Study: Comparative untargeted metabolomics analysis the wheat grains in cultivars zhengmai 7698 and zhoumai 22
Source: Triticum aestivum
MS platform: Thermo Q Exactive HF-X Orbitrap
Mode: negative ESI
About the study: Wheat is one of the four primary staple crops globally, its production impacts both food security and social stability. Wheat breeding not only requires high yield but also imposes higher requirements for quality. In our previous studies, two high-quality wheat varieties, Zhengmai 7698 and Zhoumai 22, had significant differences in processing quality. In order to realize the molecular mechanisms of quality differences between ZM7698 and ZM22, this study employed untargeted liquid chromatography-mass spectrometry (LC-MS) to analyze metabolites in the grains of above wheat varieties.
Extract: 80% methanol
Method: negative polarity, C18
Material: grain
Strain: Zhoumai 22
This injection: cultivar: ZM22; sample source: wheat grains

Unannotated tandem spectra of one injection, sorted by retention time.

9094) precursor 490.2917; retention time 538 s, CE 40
strong (>30%): 490.2962 279.2328 213.9050
medium (5-30%): 425.1510 300.9783 213.9449 213.8681 210.0565 78.9587 54.9508
weak (<5%): 401.0892 365.3909 301.0126 296.7736 202.2602 85.8931 53.9851

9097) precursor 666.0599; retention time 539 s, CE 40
strong (>30%): 666.0603 184.0399
medium (5-30%): 300.9967 221.0627 99.9246
weak (<5%): 471.1753 359.0019 249.0555 248.0457 193.0666 109.9327 74.0059

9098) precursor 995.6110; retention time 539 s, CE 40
strong (>30%): 476.2778 279.2323
medium (5-30%): 935.7399 711.0038 300.9769 196.0397 111.0653 78.9583
weak (<5%): 355.4329 277.2766 270.7179

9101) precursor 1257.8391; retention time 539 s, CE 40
strong (>30%): 476.2778 279.2325
medium (5-30%): 712.0020 301.0143 300.9705 152.9946
weak (<5%): 803.4512 575.8291 450.8759 205.0096 196.0380 140.0103 132.9470 101.9686

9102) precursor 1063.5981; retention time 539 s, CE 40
strong (>30%): 476.2768 300.9964 279.2365
medium (5-30%): 711.8278

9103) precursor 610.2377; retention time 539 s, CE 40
strong (>30%): 542.2490 300.9832 152.9948 110.9746 78.9578
medium (5-30%): 562.7790 549.1022 507.8195 476.2845 279.2357 262.0136 161.8965 156.1110

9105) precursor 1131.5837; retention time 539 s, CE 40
strong (>30%): 476.2797 300.9951 279.2340
medium (5-30%): 894.6598 711.4453 544.2731 503.4753 321.8878 301.0593 300.9363 274.0466 113.0856 78.9585

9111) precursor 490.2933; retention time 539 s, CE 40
strong (>30%): 490.2954 279.2331
medium (5-30%): 300.9766 214.0265 214.0065 213.9833 213.9562 213.9292 213.8935 210.0535 78.9579
weak (<5%): 366.7500 334.9852 279.2683 214.0507 154.0268 152.9944

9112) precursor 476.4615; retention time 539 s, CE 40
strong (>30%): 279.2330 78.9579
medium (5-30%): 196.0374 171.0056 152.9950 140.0109
weak (<5%): 402.2415 301.0081 300.9643 214.0478 96.9683 52.9218 52.9186

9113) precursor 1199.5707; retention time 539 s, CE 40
strong (>30%): 279.2369 216.8044
medium (5-30%): 893.4099 760.0453 725.8921 544.2764 476.2856 301.0070 196.0397 108.9200 100.0847

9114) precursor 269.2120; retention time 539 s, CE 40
strong (>30%): 269.2122
medium (5-30%): 248.9968 228.9887 223.2061
weak (<5%): 241.0521 240.9909 185.0068 164.9979 154.9937 132.9795 116.9958 60.9370

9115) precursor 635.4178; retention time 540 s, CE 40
strong (>30%): 300.9908 62.4662
medium (5-30%): 315.3267 128.7237 116.9309

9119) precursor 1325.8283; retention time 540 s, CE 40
strong (>30%): 711.0672 476.2801 301.0124 300.9684 279.2339
medium (5-30%): 710.9400 544.2673 542.2574 433.0883

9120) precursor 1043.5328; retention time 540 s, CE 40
strong (>30%): 476.2781 300.9887 279.2333
medium (5-30%): 975.5543 822.0953 712.0094 711.8804 593.2026 466.8898 152.9965 78.9584

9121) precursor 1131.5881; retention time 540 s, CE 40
strong (>30%): 476.2789 300.9871 279.2370
medium (5-30%): 1128.3679 544.2733 512.8373 498.7549 144.9789 83.1176 78.9584

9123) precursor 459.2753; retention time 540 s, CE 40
strong (>30%): 459.2755 399.2184 279.2318 214.1429 214.1067 214.0278 214.0074 161.0236 99.0076 97.9999
medium (5-30%): 379.4104 355.2336 300.9807 299.2060 297.2467 232.9979 214.0795 214.0520 213.9867 133.0293

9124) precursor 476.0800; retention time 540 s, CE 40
strong (>30%): 279.2330 78.9579
medium (5-30%): 301.0080 196.0372 171.0056 152.9951 52.9192
weak (<5%): 467.6737 435.2024 430.0315 402.2462 300.9646 279.2011 254.1273 214.0519 170.9902 140.0128 96.9695

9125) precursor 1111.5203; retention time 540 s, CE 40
strong (>30%): 710.5447 476.2773 300.9794 279.2334 78.9584
medium (5-30%): 544.2740 164.8139 141.9164

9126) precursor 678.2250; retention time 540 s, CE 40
strong (>30%): 610.2476 542.2568 301.0084 300.9664 152.9971 78.9583
medium (5-30%): 539.9453 530.5565 466.1349 260.0890 178.8742 60.9260

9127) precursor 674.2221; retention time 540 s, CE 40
strong (>30%): 592.9404 425.3151 383.8711 355.8591 301.0138 300.9646 261.8600 74.9777

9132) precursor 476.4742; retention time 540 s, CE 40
strong (>30%): 279.2329 78.9578
medium (5-30%): 196.0372 171.0056 152.9949 140.0107 96.9684
weak (<5%): 402.2416 300.9976 279.2065 214.0480 52.9220 52.9188

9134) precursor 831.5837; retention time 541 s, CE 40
strong (>30%): 301.0033 214.1685 214.1421
medium (5-30%): 158.9355

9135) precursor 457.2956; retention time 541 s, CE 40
strong (>30%): 457.2926 301.0038 109.0648
medium (5-30%): 417.0010 413.3126 363.6763 341.2878 279.2343 100.0547 63.9620 53.9595

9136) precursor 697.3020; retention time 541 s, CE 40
strong (>30%): 300.9854
medium (5-30%): 532.1117 180.0833 131.0215

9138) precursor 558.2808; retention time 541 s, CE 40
strong (>30%): 490.2937 279.2330
medium (5-30%): 301.0023 210.0551 152.9965 78.9585
weak (<5%): 247.1061 60.9029

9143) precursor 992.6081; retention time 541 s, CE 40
strong (>30%): 476.2844 301.0120 300.9688
medium (5-30%): 709.9186 709.8048 463.1942 396.2668 255.7624 85.0474

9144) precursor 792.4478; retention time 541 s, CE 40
strong (>30%): 301.0007 293.1797 214.0129 96.9589
medium (5-30%): 709.5897 622.5186 564.6424 546.2413 476.2865 279.2360 214.0857 214.0579 214.0328 213.9927 213.9672 152.9969 84.9578 78.9583 56.0488

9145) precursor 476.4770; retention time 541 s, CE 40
strong (>30%): 279.2330 78.9579
medium (5-30%): 196.0376 171.0057 152.9950 140.0107 96.9686
weak (<5%): 402.2429 301.0110 300.9718 279.2050 279.1967 214.0479 52.9220 52.9188

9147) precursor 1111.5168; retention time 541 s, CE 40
strong (>30%): 712.1245 476.2854 300.9978
medium (5-30%): 982.3542 615.2173 279.2346 267.0466 218.9674 211.0666 78.9584

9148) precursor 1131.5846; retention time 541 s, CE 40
strong (>30%): 710.9518 476.2842 301.0019 279.2346
medium (5-30%): 463.1780 183.9209 150.9484 97.1085

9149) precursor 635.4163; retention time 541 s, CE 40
strong (>30%): 300.9969 178.7925 65.9340
medium (5-30%): 177.1502 55.9140

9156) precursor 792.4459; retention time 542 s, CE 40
strong (>30%): 293.1794 213.8672 96.9588 78.9580
medium (5-30%): 766.1996 476.2769 301.0034 279.2372 171.0072
weak (<5%): 84.8728 74.0014

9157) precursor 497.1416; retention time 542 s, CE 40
strong (>30%): 293.1796 96.9590
medium (5-30%): 361.1665 300.9764
weak (<5%): 429.1665 323.1004 313.2263 301.0185 225.9215 111.8529 89.0239

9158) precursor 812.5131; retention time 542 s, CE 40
strong (>30%): 293.1791 96.9600
medium (5-30%): 783.0364 711.1196 501.2347 458.3047 428.1769 301.0102 300.9682 203.1028

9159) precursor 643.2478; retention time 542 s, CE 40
strong (>30%): 507.2811 301.0045 279.2368
medium (5-30%): 575.4137 492.8152 300.9620 152.9968

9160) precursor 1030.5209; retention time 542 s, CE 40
strong (>30%): 301.0073 300.9586 300.8898 112.9857
medium (5-30%): 450.9670 227.8955 92.9532

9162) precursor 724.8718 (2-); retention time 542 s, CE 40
strong (>30%): 1426.6945 710.8209 316.9473 301.0043 279.2321 265.2174 152.9940 112.9840
medium (5-30%): 891.7167 679.8495 428.3711 176.0135 175.0402

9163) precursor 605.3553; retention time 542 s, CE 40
strong (>30%): 300.9805 215.1695 89.0240
medium (5-30%): 537.2342 378.1747 181.7872 63.9266

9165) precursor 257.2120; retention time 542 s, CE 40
strong (>30%): 257.2121 211.2063
medium (5-30%): 215.0962
weak (<5%): 239.2049 236.9984 216.9922 215.0712 211.1848 209.1907 209.0058 188.9986 140.9962 135.9557 55.0182

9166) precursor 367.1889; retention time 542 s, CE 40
strong (>30%): 367.1890 299.2014
weak (<5%): 326.9886 301.0075 300.9640 299.2623

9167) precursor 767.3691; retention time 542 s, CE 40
strong (>30%): 280.2364 279.2328
medium (5-30%): 300.9884 78.9578
weak (<5%): 649.0058 505.3263 279.2007 277.2203 224.0731 206.7719 168.0435 152.9969 112.9855 89.9260

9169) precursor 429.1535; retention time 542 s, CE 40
strong (>30%): 293.1793 96.9590
medium (5-30%): 429.1592 361.1674 300.9989
weak (<5%): 409.0007 389.0019 343.0369 299.2041 293.1444 293.1260 219.2197 200.2476 157.0127 113.0583 89.0237

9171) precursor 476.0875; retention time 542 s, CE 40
strong (>30%): 279.2329 171.0058 78.9579
medium (5-30%): 213.9977 152.9951 96.9684
weak (<5%): 402.2419 300.9985 300.9446 279.1966 233.1127 229.1842 226.7475 214.0680 214.0328 213.9618 196.0376 178.8825 174.1197 140.0107 52.9219 52.9188 52.0141

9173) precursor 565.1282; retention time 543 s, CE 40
strong (>30%): 505.3123 293.1789 280.2360 279.2326
medium (5-30%): 504.3080 361.1662 300.9838 96.9588 78.9584
weak (<5%): 526.2200 464.9054 429.1593 279.1988 279.1834 242.0817 220.0930 157.0126 152.9949 129.1615 112.9853 58.0454

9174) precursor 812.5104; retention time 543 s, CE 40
strong (>30%): 300.9847 293.1781 96.9599
medium (5-30%): 744.2844 387.2589 224.8353 85.9046

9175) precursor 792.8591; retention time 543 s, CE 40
strong (>30%): 476.2779 300.9912 293.1794 96.9590 78.9579
medium (5-30%): 711.1173 419.8009 303.9330 279.2337 171.0065 152.9956 79.9419
weak (<5%): 88.0593

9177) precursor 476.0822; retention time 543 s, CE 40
strong (>30%): 279.2329 171.0056 78.9579
medium (5-30%): 301.0043 196.0378 152.9949 96.9684 52.9191
weak (<5%): 402.2486 300.9622 214.0495 140.0122 52.9222

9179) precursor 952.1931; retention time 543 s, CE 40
strong (>30%): 300.9875
medium (5-30%): 711.8210 361.8954 189.9966 185.1842 180.9053

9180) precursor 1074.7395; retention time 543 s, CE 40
strong (>30%): 300.9772 293.1794 96.9590
medium (5-30%): 715.4271 710.3000 301.0202
weak (<5%): 956.1691 693.6524 182.1458 166.9247

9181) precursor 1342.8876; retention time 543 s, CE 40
strong (>30%): 301.0002
medium (5-30%): 1038.0303 766.5403 710.6332 710.5077 279.2334 223.7863 111.9771

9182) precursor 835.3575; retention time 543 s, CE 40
strong (>30%): 301.0014
medium (5-30%): 710.4390 701.6987 540.7616 300.9514 221.7441 67.0165
